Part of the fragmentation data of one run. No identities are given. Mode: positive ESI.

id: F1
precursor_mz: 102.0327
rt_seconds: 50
peak_mz: [79.0170, 88.0229, 88.0362, 97.0364, 100.0320, 100.0479]
rel_int: [96, 100, 57, 8, 39, 34]

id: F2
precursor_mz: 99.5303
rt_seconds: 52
peak_mz: [79.0174, 99.5295]
rel_int: [85, 100]

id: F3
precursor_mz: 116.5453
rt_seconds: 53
peak_mz: [99.0402, 100.0259, 114.0437]
rel_int: [35, 35, 100]

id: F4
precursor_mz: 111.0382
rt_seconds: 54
peak_mz: [86.9271, 96.0051, 97.0090, 97.0262, 99.0108, 100.0280]
rel_int: [94, 100, 58, 72, 81, 60]

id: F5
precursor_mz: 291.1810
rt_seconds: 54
peak_mz: [77.9870, 97.0991, 109.0676, 157.0818, 160.0602, 161.0592, 179.0701, 241.1361, 255.1743, 275.2502]
rel_int: [14, 10, 10, 100, 13, 15, 13, 8, 8, 12]

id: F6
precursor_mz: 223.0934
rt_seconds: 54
peak_mz: [90.9447, 97.9708, 142.9638, 149.0216, 155.9713, 157.9789, 159.9717, 177.0267, 177.0532, 200.1284]
rel_int: [46, 38, 41, 100, 41, 30, 54, 31, 42, 50]

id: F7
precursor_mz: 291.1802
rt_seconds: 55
peak_mz: [118.8751, 157.0838, 158.0847, 161.0600, 179.0670, 198.9350, 250.1511, 251.9234, 265.0656, 275.2603]
rel_int: [16, 100, 23, 13, 12, 14, 16, 12, 14, 11]

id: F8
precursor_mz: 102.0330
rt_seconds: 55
peak_mz: [79.0164, 79.0476, 87.8900, 88.0214, 97.0266]
rel_int: [100, 6, 35, 45, 13]

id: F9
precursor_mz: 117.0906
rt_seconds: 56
peak_mz: [87.0273]
rel_int: [100]

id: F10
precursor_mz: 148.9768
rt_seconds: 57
peak_mz: [105.0342, 105.0545, 114.0438, 115.0033, 117.0440, 126.0418, 127.9889, 130.9642, 132.0031, 138.0202]
rel_int: [96, 73, 90, 70, 100, 87, 87, 66, 81, 99]

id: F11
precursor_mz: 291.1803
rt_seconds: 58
peak_mz: [105.0504, 157.0832, 157.1087, 158.1014, 159.0845, 161.0576, 175.1300, 204.9381, 273.1900, 275.2500]
rel_int: [13, 100, 14, 15, 15, 22, 12, 12, 12, 12]

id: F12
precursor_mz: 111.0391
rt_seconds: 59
peak_mz: [77.9958, 87.0069, 88.0232, 98.9829, 99.0119, 100.0283]
rel_int: [61, 51, 54, 46, 100, 52]

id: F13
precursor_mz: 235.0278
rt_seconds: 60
peak_mz: [87.0495, 120.0876, 121.1159, 125.0973, 158.0764, 175.1484, 189.0485, 192.1878, 194.9315, 207.0324]
rel_int: [82, 88, 100, 69, 94, 87, 85, 78, 90, 100]

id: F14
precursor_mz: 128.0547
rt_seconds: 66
peak_mz: [105.0395, 111.0070, 114.0410]
rel_int: [47, 53, 100]

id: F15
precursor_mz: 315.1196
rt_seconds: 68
peak_mz: [111.0426, 121.0655, 149.0583, 157.0855, 202.8911, 215.0375, 253.0193, 271.2049, 281.9196, 313.1818]
rel_int: [47, 50, 100, 47, 44, 53, 38, 66, 56, 46]

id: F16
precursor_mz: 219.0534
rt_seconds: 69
peak_mz: [112.9867, 137.1271, 147.0863, 154.0751, 173.0471, 191.0623, 201.1138, 201.1477, 209.0595, 209.1113]
rel_int: [38, 58, 36, 100, 36, 37, 39, 35, 42, 42]

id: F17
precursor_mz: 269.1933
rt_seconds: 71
peak_mz: [93.0690, 116.9666, 135.0987, 136.1186, 157.0806, 199.9512, 207.1382, 215.0434, 229.2195, 251.1540]
rel_int: [41, 34, 100, 30, 59, 22, 41, 27, 37, 48]

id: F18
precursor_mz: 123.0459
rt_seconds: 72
peak_mz: [88.0205, 90.0181, 91.0301, 97.0267, 100.0298, 106.9026, 107.0774, 111.0383, 123.0468]
rel_int: [24, 34, 40, 48, 56, 10, 30, 100, 44]

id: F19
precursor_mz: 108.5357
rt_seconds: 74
peak_mz: [87.0023, 88.5080, 97.5110, 98.5105, 105.0179]
rel_int: [70, 31, 28, 100, 24]

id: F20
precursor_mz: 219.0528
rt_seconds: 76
peak_mz: [127.1042, 133.0214, 149.0070, 154.0703, 155.0689, 179.1118, 194.9438, 201.0886, 209.1114, 219.0508]
rel_int: [80, 76, 73, 91, 69, 79, 91, 80, 100, 77]

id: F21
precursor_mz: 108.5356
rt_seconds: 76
peak_mz: [89.5075, 90.9504, 97.0266, 97.5168, 98.5123]
rel_int: [49, 24, 16, 37, 100]

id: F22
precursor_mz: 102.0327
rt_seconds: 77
peak_mz: [79.0172, 88.0235, 91.0281, 97.0256]
rel_int: [100, 87, 39, 42]

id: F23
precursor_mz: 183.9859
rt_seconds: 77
peak_mz: [95.0840, 97.9680, 113.9619, 116.9687, 123.0400, 123.0797, 141.9580, 159.9674, 169.0794, 174.1552]
rel_int: [27, 36, 26, 27, 34, 27, 61, 100, 27, 31]

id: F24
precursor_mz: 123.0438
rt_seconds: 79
peak_mz: [79.0139, 86.0231, 88.0241, 91.0262, 102.0282, 111.0363]
rel_int: [18, 19, 100, 42, 30, 30]

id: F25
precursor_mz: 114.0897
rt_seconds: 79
peak_mz: [114.0912, 114.3433]
rel_int: [100, 20]

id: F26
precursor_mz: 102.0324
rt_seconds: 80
peak_mz: [79.0165, 84.9605, 88.0235, 97.0246, 100.0498]
rel_int: [45, 10, 100, 7, 16]

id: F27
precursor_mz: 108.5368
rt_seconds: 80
peak_mz: [87.0031, 89.5038, 89.9595, 97.5128, 98.5132, 98.5284, 100.9466]
rel_int: [58, 44, 30, 69, 100, 48, 46]

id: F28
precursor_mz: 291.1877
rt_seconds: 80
peak_mz: [157.0802, 160.0620, 161.0558, 179.0706, 180.0825, 181.0753, 216.9716, 226.9764, 261.0926, 275.2500]
rel_int: [100, 34, 24, 44, 26, 24, 19, 19, 20, 24]

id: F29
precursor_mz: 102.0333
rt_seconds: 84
peak_mz: [79.0180, 84.9581, 88.0223, 97.0273]
rel_int: [100, 32, 64, 69]

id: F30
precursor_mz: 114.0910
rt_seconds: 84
peak_mz: [97.0638, 114.0872]
rel_int: [46, 100]

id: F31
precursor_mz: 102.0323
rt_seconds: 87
peak_mz: [78.9980, 88.0226, 97.0291, 100.0299]
rel_int: [54, 89, 100, 47]

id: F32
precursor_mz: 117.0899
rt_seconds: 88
peak_mz: [98.9531, 99.0857, 105.0360]
rel_int: [100, 92, 97]

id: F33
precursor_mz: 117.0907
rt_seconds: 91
peak_mz: [98.9789]
rel_int: [100]

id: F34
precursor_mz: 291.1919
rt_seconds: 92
peak_mz: [150.1327, 157.0843, 161.0591, 162.0629, 179.0710, 184.1757, 227.9480, 230.1625, 247.0904, 249.1440]
rel_int: [31, 99, 100, 68, 50, 34, 27, 29, 27, 32]

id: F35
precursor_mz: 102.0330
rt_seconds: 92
peak_mz: [81.0163, 88.0208, 97.0277, 100.0280]
rel_int: [27, 100, 70, 73]

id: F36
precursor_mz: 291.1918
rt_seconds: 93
peak_mz: [118.0463, 140.0691, 157.0825, 160.0629, 161.0591, 161.0799, 179.0727, 180.0709, 248.0602, 249.1416]
rel_int: [45, 39, 75, 32, 54, 33, 100, 43, 37, 39]

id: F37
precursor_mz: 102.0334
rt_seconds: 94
peak_mz: [88.0199, 97.0283, 100.0340]
rel_int: [100, 61, 65]

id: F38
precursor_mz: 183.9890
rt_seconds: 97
peak_mz: [97.9690, 107.9514, 113.9610, 115.9776, 137.0806, 144.0006, 159.9700, 159.9994, 161.9744, 169.0795]
rel_int: [59, 34, 39, 35, 41, 41, 100, 42, 34, 39]

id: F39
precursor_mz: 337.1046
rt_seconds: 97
peak_mz: [173.1546, 175.1300, 240.0539, 243.8575, 272.0603, 295.9906, 314.1441, 319.2790, 319.8974, 320.2851]
rel_int: [85, 90, 62, 78, 60, 78, 100, 85, 70, 95]

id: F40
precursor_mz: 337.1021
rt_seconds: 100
peak_mz: [93.0709, 109.0406, 163.1403, 193.1563, 216.1263, 250.0932, 255.1044, 269.0810, 318.3133, 319.2783]
rel_int: [83, 77, 68, 67, 72, 64, 60, 59, 100, 59]

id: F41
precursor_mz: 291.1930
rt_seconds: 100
peak_mz: [157.0829, 161.0571, 179.0665, 187.1473, 229.0690, 245.0135, 249.1321, 255.1584, 275.2639, 291.1908]
rel_int: [100, 66, 75, 52, 42, 38, 40, 38, 51, 52]

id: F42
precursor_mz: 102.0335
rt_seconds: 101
peak_mz: [79.0179, 79.0829, 82.9025, 88.0207, 88.1100, 89.0005, 97.0285, 100.0339]
rel_int: [100, 15, 67, 81, 15, 16, 83, 83]

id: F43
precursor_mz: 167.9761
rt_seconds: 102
peak_mz: [116.9623, 122.1024, 126.9496, 128.0113, 143.9615, 147.0526, 148.9709, 151.0354, 151.0958, 167.9774]
rel_int: [42, 42, 18, 34, 54, 51, 30, 22, 54, 100]

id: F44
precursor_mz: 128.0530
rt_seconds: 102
peak_mz: [114.0458]
rel_int: [100]

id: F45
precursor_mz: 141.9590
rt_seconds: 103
peak_mz: [82.0269, 84.0468, 115.9989, 117.9706, 122.0233]
rel_int: [66, 66, 92, 100, 98]

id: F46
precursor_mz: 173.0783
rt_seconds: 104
peak_mz: [114.0884, 131.9506, 132.9275, 137.0900, 139.0475, 154.9675, 155.0120, 155.1061, 173.0773]
rel_int: [20, 60, 24, 55, 46, 29, 44, 58, 100]

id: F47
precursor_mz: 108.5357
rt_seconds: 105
peak_mz: [77.9994, 87.0022, 97.5139, 98.5107, 98.5839, 100.3863]
rel_int: [36, 20, 23, 100, 3, 5]

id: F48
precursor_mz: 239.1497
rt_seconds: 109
peak_mz: [89.0597, 141.0922, 198.9098, 207.1012, 212.9207, 221.0852]
rel_int: [64, 100, 71, 84, 64, 68]

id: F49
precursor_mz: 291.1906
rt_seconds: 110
peak_mz: [107.0713, 157.0821, 157.1056, 161.0610, 179.0710, 190.1346, 210.9209, 214.1670, 274.1894, 275.2603]
rel_int: [53, 100, 53, 85, 75, 35, 40, 47, 47, 38]

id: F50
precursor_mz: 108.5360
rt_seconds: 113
peak_mz: [77.9994, 87.0032, 90.9524, 95.0124, 96.0130, 99.9446]
rel_int: [100, 70, 67, 84, 71, 89]

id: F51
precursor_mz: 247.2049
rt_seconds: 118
peak_mz: [97.1069, 139.1178, 143.9973, 160.0672, 168.9321, 173.1310, 207.9746, 229.1946, 230.1958, 247.2063]
rel_int: [30, 26, 25, 24, 24, 20, 21, 45, 21, 100]

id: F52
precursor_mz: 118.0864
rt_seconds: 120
peak_mz: [107.5159, 118.0867]
rel_int: [24, 100]

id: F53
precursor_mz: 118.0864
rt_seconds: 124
peak_mz: [99.0462, 118.0851]
rel_int: [17, 100]

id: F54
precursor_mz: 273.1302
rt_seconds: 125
peak_mz: [140.0268, 177.0955, 236.2221, 237.1886, 240.2017, 248.9126, 255.1712, 256.1768, 271.2018, 273.1291]
rel_int: [24, 22, 21, 17, 19, 17, 20, 24, 20, 100]

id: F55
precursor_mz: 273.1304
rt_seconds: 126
peak_mz: [87.0440, 214.9385, 255.1727, 273.1324]
rel_int: [21, 5, 16, 100]

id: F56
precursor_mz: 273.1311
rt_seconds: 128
peak_mz: [84.9569, 215.1396, 217.0831, 219.9307, 228.9126, 228.9487, 244.9763, 255.1730, 257.2363, 273.1311]
rel_int: [12, 15, 15, 11, 24, 14, 13, 23, 15, 100]

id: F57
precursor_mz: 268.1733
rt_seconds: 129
peak_mz: [113.0587, 139.0779, 173.0446, 189.1051, 221.0702, 227.1294, 251.1489, 252.1789, 255.1362, 268.1770]
rel_int: [35, 38, 36, 43, 38, 49, 100, 38, 45, 38]

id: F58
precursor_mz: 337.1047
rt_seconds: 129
peak_mz: [89.0680, 117.9318, 160.0622, 173.1492, 176.1601, 254.0513, 271.1035, 303.1439, 319.2824, 337.1042]
rel_int: [15, 30, 23, 21, 28, 15, 20, 14, 26, 100]

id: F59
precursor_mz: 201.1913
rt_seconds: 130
peak_mz: [113.9673, 115.9839, 117.9297, 141.9577, 156.1372, 158.0238, 158.9574, 177.9616, 185.1185, 201.1927]
rel_int: [51, 39, 53, 44, 100, 74, 55, 67, 50, 86]

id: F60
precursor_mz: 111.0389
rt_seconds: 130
peak_mz: [87.0032, 88.0230, 90.0087, 90.9788, 91.0244, 96.0071, 97.0345, 99.0100, 108.0134, 108.9182]
rel_int: [25, 79, 63, 42, 42, 57, 58, 100, 51, 18]

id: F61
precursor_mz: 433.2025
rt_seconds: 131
peak_mz: [176.9527, 217.8895, 236.9039, 248.9785, 327.1634, 331.0331, 343.1103, 344.1938, 370.1976, 433.2067]
rel_int: [26, 27, 30, 29, 31, 28, 25, 34, 29, 100]

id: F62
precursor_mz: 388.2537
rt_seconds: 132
peak_mz: [133.0871, 178.1183, 195.1288, 283.1697, 313.0260, 371.2283, 372.2404, 373.2257, 386.2552, 388.2581]
rel_int: [45, 38, 29, 37, 28, 100, 70, 28, 33, 53]

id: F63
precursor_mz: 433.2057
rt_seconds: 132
peak_mz: [81.0701, 176.9289, 206.9753, 209.0397, 210.9815, 281.1760, 305.1481, 397.2593, 414.2336, 433.2062]
rel_int: [20, 20, 26, 23, 32, 18, 21, 28, 24, 100]

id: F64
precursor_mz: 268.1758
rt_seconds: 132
peak_mz: [114.9309, 244.8800, 249.1449, 251.1485, 268.1787]
rel_int: [36, 44, 20, 100, 20]

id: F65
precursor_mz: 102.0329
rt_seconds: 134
peak_mz: [88.0244, 90.5268, 97.0256, 97.4893, 99.5324, 99.5461]
rel_int: [100, 31, 76, 32, 60, 45]

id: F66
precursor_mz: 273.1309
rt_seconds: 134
peak_mz: [140.0675, 148.9731, 210.9612, 211.0103, 215.0522, 229.1955, 245.0883, 255.1711, 270.0212, 273.1308]
rel_int: [15, 11, 14, 10, 10, 12, 11, 10, 9, 100]

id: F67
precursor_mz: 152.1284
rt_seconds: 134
peak_mz: [106.9848, 117.0914, 126.0887, 130.0370, 135.1032, 147.0478, 152.1295]
rel_int: [54, 42, 42, 68, 100, 50, 44]

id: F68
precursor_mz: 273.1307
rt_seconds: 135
peak_mz: [99.1154, 106.8737, 127.0975, 195.1008, 216.1380, 225.1424, 255.1647, 255.1965, 255.2346, 273.1321]
rel_int: [9, 15, 14, 9, 9, 15, 11, 13, 10, 100]

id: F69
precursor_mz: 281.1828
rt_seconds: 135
peak_mz: [81.0897, 89.0585, 95.0355, 156.1353, 195.1257, 198.9909, 223.1803, 238.1968, 258.9353, 281.1842]
rel_int: [33, 42, 36, 35, 33, 39, 52, 34, 34, 100]

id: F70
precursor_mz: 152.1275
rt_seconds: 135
peak_mz: [83.0528, 112.0168, 117.0978, 117.9491, 125.0061, 133.0237, 134.9890, 135.1023, 136.1070, 152.1257]
rel_int: [58, 43, 55, 42, 47, 35, 36, 100, 51, 39]

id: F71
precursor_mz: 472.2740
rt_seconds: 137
peak_mz: [156.1402, 209.0712, 223.1799, 249.1385, 287.1444, 299.0562, 319.1689, 411.2325, 455.2450, 458.2928]
rel_int: [38, 30, 31, 38, 30, 31, 29, 33, 100, 29]

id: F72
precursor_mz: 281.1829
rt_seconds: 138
peak_mz: [133.0833, 150.0840, 156.1373, 157.1429, 191.0017, 200.0356, 222.9007, 223.1799, 237.0604, 281.1832]
rel_int: [21, 22, 44, 18, 23, 24, 17, 40, 22, 100]

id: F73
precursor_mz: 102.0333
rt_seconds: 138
peak_mz: [88.0247, 97.0296, 98.0259]
rel_int: [80, 100, 40]

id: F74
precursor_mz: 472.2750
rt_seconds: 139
peak_mz: [87.0402, 95.0529, 133.0901, 194.0719, 294.9719, 337.1066, 427.1217, 434.3048, 455.2455, 472.2819]
rel_int: [33, 29, 31, 29, 31, 55, 27, 30, 100, 47]

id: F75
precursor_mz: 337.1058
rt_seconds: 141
peak_mz: [178.9708, 216.9278, 228.1011, 233.0882, 249.0944, 257.2458, 294.9856, 319.2819, 320.2812, 337.1060]
rel_int: [29, 33, 26, 36, 31, 34, 24, 31, 31, 100]

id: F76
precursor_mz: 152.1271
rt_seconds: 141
peak_mz: [89.0173, 89.0624, 97.0629, 109.0675, 117.0898, 125.0016, 134.9844, 135.0422, 135.1016]
rel_int: [34, 37, 55, 59, 100, 26, 46, 48, 95]

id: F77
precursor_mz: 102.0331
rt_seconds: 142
peak_mz: [79.0178, 88.0249, 97.0284, 97.0774]
rel_int: [63, 59, 100, 11]

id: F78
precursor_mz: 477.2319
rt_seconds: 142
peak_mz: [284.9619, 319.0371, 327.1595, 339.7597, 371.1081, 374.9093, 406.0319, 414.2977, 429.2911, 477.2299]
rel_int: [13, 10, 8, 12, 9, 8, 9, 10, 11, 100]

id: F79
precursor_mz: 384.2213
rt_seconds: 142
peak_mz: [119.0809, 125.0594, 133.0878, 158.0862, 214.0299, 227.9539, 263.1494, 291.1160, 350.8569, 367.1960]
rel_int: [30, 43, 35, 35, 35, 36, 32, 30, 31, 100]

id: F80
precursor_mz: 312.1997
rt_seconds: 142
peak_mz: [101.0585, 141.1652, 145.0823, 149.0579, 194.9813, 271.9157, 275.1972, 289.0168, 295.1729, 296.1789]
rel_int: [71, 24, 57, 35, 28, 25, 29, 24, 100, 28]

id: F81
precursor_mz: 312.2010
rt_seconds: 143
peak_mz: [85.0999, 101.0601, 145.0863, 177.1139, 195.1268, 198.0386, 284.2443, 293.0494, 295.1700, 296.1772]
rel_int: [32, 45, 42, 35, 34, 22, 25, 27, 100, 27]

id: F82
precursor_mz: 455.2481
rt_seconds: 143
peak_mz: [111.0426, 231.0048, 277.1003, 331.2175, 349.1871, 354.0183, 357.0884, 387.9314, 453.2215, 455.2447]
rel_int: [50, 28, 37, 35, 31, 41, 35, 30, 28, 100]

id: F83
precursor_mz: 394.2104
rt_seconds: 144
peak_mz: [127.1446, 131.0386, 157.0955, 249.1102, 257.1438, 320.9755, 329.1764, 347.2025, 392.2269, 394.2138]
rel_int: [30, 26, 45, 31, 40, 26, 28, 27, 45, 100]

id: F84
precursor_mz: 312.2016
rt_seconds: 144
peak_mz: [101.0611, 147.1153, 165.1679, 177.1193, 179.1411, 189.1079, 195.1286, 269.1855, 295.1708, 296.1791]
rel_int: [42, 33, 38, 30, 30, 40, 39, 38, 100, 35]

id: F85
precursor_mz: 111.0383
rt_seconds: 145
peak_mz: [87.0040, 88.0204, 99.0141]
rel_int: [70, 86, 100]

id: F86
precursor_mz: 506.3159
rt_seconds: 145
peak_mz: [133.0821, 140.9930, 177.1114, 207.1153, 213.8847, 321.2107, 381.2181, 424.1690, 489.2895, 506.3169]
rel_int: [52, 30, 52, 23, 27, 32, 32, 34, 90, 100]

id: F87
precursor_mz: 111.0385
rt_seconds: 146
peak_mz: [88.0261]
rel_int: [100]

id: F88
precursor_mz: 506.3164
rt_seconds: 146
peak_mz: [133.0886, 157.0882, 189.1108, 207.1212, 365.0633, 477.1582, 489.2915, 490.2972, 491.2862, 506.3167]
rel_int: [79, 27, 31, 31, 28, 34, 66, 45, 30, 100]

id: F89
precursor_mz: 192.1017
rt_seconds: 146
peak_mz: [109.0988, 120.9520, 129.0143, 135.1001, 149.9404, 152.9546, 164.1093, 166.9870, 176.0706, 192.1017]
rel_int: [14, 14, 13, 14, 10, 14, 14, 10, 10, 100]

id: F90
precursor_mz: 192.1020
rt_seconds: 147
peak_mz: [87.0403, 133.9265, 145.0131, 147.0431, 149.0848, 165.0786, 165.1297, 175.1169, 175.1432, 192.1020]
rel_int: [8, 9, 8, 12, 7, 6, 10, 9, 7, 100]

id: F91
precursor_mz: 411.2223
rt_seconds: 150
peak_mz: [107.0753, 133.0835, 138.0623, 261.1274, 293.1892, 305.1553, 325.1959, 409.1630, 409.1992, 411.2204]
rel_int: [28, 62, 42, 53, 38, 26, 29, 27, 26, 100]

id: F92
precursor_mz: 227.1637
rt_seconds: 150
peak_mz: [97.0639, 111.0867, 151.0354, 151.1150, 153.1290, 191.0595, 191.1117, 209.1548, 210.1564, 227.1603]
rel_int: [68, 49, 60, 100, 67, 57, 52, 90, 49, 60]

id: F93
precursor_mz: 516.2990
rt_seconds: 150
peak_mz: [89.0549, 99.0443, 100.1116, 151.1014, 155.0692, 309.1548, 459.9584, 499.2758, 500.2805, 516.2958]
rel_int: [25, 30, 28, 32, 24, 32, 25, 100, 26, 60]

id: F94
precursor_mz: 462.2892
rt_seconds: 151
peak_mz: [90.0596, 97.9709, 177.1155, 207.1394, 328.3980, 373.0490, 393.2000, 437.1064, 445.2622, 446.2650]
rel_int: [25, 18, 17, 22, 18, 17, 18, 19, 100, 29]

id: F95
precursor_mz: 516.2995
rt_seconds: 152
peak_mz: [111.0417, 129.0593, 155.0670, 177.1192, 317.1721, 393.2077, 409.1827, 499.2697, 501.2682, 516.2952]
rel_int: [29, 20, 33, 18, 18, 18, 19, 100, 23, 89]

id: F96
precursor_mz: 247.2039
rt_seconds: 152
peak_mz: [105.0728, 121.1158, 122.1024, 130.8998, 133.1016, 184.9697, 189.1625, 211.0534, 226.0938, 247.2051]
rel_int: [38, 36, 45, 37, 40, 36, 37, 43, 47, 100]

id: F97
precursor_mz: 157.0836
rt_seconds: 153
peak_mz: [83.0836, 89.9671, 106.9909, 111.9663, 125.0016, 138.0506, 140.1161, 157.0851]
rel_int: [12, 8, 11, 12, 7, 13, 10, 100]

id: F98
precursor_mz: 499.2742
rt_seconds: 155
peak_mz: [99.0422, 127.0370, 133.0857, 173.0812, 217.1007, 305.1617, 323.2340, 331.1849, 378.0726, 499.2731]
rel_int: [31, 22, 56, 24, 38, 25, 44, 24, 25, 100]

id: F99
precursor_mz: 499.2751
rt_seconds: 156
peak_mz: [99.0439, 127.0818, 133.0856, 261.1474, 283.1728, 305.1584, 331.1741, 428.0592, 497.2260, 499.2780]
rel_int: [44, 60, 88, 42, 39, 53, 40, 42, 42, 100]

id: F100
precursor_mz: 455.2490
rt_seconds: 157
peak_mz: [111.0427, 133.0867, 155.0678, 155.0910, 177.1124, 199.0974, 244.8081, 305.1515, 453.2131, 455.2489]
rel_int: [15, 29, 12, 9, 18, 10, 9, 11, 12, 100]

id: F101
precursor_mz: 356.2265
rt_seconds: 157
peak_mz: [133.0827, 145.0846, 177.1129, 251.1569, 314.1838, 330.0750, 339.1991, 340.1982, 340.2547, 356.2263]
rel_int: [40, 37, 20, 21, 19, 18, 100, 20, 18, 69]

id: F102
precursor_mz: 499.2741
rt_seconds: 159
peak_mz: [89.0598, 99.0481, 133.0869, 133.1108, 189.0477, 305.1540, 453.2020, 455.3054, 497.2350, 499.2698]
rel_int: [42, 24, 32, 26, 26, 28, 57, 36, 26, 100]

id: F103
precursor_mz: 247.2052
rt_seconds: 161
peak_mz: [110.1040, 119.0875, 123.0754, 160.9714, 162.1287, 174.1552, 177.1272, 211.1257, 229.1864, 230.2168]
rel_int: [97, 89, 65, 92, 100, 76, 78, 65, 57, 68]

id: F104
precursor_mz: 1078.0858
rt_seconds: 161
peak_mz: [112.0799, 157.0847, 157.1119, 158.0868, 159.0928, 500.4692, 726.8119, 808.2365, 808.4513, 1009.0421]
rel_int: [7, 100, 18, 20, 9, 9, 6, 8, 7, 7]

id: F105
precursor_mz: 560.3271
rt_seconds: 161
peak_mz: [89.0580, 99.0425, 111.0441, 129.0528, 133.0851, 175.0993, 177.1116, 543.3026, 544.3019, 560.3282]
rel_int: [11, 16, 16, 10, 25, 13, 18, 80, 46, 100]

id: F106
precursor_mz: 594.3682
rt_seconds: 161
peak_mz: [133.0820, 145.0851, 177.1127, 189.1133, 218.0067, 239.0137, 458.8927, 577.3419, 578.3492, 594.3701]
rel_int: [69, 25, 29, 23, 22, 19, 19, 55, 34, 100]

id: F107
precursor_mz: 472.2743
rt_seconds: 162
peak_mz: [87.0439, 133.0858, 137.0619, 177.1203, 455.2516, 456.2587, 457.2656, 457.3039, 459.2795, 472.2758]
rel_int: [37, 34, 30, 32, 100, 41, 42, 29, 54, 49]

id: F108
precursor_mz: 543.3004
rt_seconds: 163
peak_mz: [99.0422, 111.0413, 133.0845, 155.0720, 177.1103, 189.0504, 303.1127, 411.2081, 499.2671, 543.2996]
rel_int: [21, 20, 31, 22, 23, 15, 15, 20, 19, 100]

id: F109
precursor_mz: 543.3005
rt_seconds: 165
peak_mz: [89.0601, 97.0677, 99.0447, 173.1100, 305.1686, 395.9960, 456.2520, 541.2648, 541.3060, 543.3002]
rel_int: [25, 26, 46, 29, 23, 24, 34, 24, 24, 100]

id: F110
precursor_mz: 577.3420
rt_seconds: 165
peak_mz: [89.0569, 133.0866, 177.1112, 190.1482, 215.1338, 250.9114, 283.1661, 339.9395, 516.0615, 577.3425]
rel_int: [25, 53, 38, 24, 22, 21, 21, 27, 22, 100]

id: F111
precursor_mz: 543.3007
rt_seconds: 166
peak_mz: [89.0592, 133.0871, 155.0838, 173.0787, 233.0642, 331.1716, 437.2643, 497.2305, 541.2605, 543.2985]
rel_int: [32, 27, 17, 19, 17, 17, 17, 30, 25, 100]

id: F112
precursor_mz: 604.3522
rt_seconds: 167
peak_mz: [87.0428, 111.0448, 133.0867, 155.0678, 173.0787, 177.1096, 244.1307, 587.3293, 588.3315, 604.3538]
rel_int: [25, 18, 28, 34, 21, 18, 18, 68, 34, 100]

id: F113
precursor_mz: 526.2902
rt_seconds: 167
peak_mz: [193.9419, 344.2012, 359.2483, 422.1325, 424.3902, 439.9290, 505.9772, 523.2651, 524.2003, 526.2916]
rel_int: [5, 5, 5, 6, 6, 5, 5, 8, 6, 100]

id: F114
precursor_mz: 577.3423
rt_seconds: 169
peak_mz: [101.0602, 133.0853, 177.1117, 189.1148, 233.1389, 239.1519, 328.9311, 341.0767, 353.2257, 577.3417]
rel_int: [22, 42, 33, 22, 11, 19, 14, 13, 11, 100]

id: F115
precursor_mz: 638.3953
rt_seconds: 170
peak_mz: [101.0600, 133.0847, 145.0834, 175.0950, 177.1099, 427.2492, 621.3677, 622.3725, 623.3792, 638.3927]
rel_int: [20, 73, 14, 14, 32, 12, 49, 17, 20, 100]

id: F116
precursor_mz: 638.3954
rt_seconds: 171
peak_mz: [89.0581, 133.0849, 177.1103, 189.1106, 221.1425, 249.1479, 621.3715, 622.3675, 623.3699, 638.3935]
rel_int: [13, 86, 13, 15, 17, 13, 57, 51, 18, 100]

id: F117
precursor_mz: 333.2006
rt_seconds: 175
peak_mz: [89.0579, 107.0712, 132.0785, 133.0868, 149.0581, 177.1110, 251.0407, 277.1683, 316.1788, 316.6795]
rel_int: [79, 42, 29, 100, 32, 86, 29, 31, 78, 65]

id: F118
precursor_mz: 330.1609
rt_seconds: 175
peak_mz: [89.0625, 103.9145, 133.0850, 149.0598, 308.1511, 311.1961, 316.1820, 322.1750, 322.6805, 330.1611]
rel_int: [25, 11, 14, 15, 12, 14, 19, 13, 17, 100]

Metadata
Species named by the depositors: Homo sapiens
Mass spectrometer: maXis
Study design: Personal beauty products brought in by volunteers were analysed by LC-MS/MS to catalogue ingredients that later appear on skin. The products were sampled before the study (T0) and when volunteers returned to their normal routine (weeks 7-9). Each run is one product from one volunteer.
Sample: method: UPLC-Q-TOF maXis positive mode; material: personal beauty product
Project: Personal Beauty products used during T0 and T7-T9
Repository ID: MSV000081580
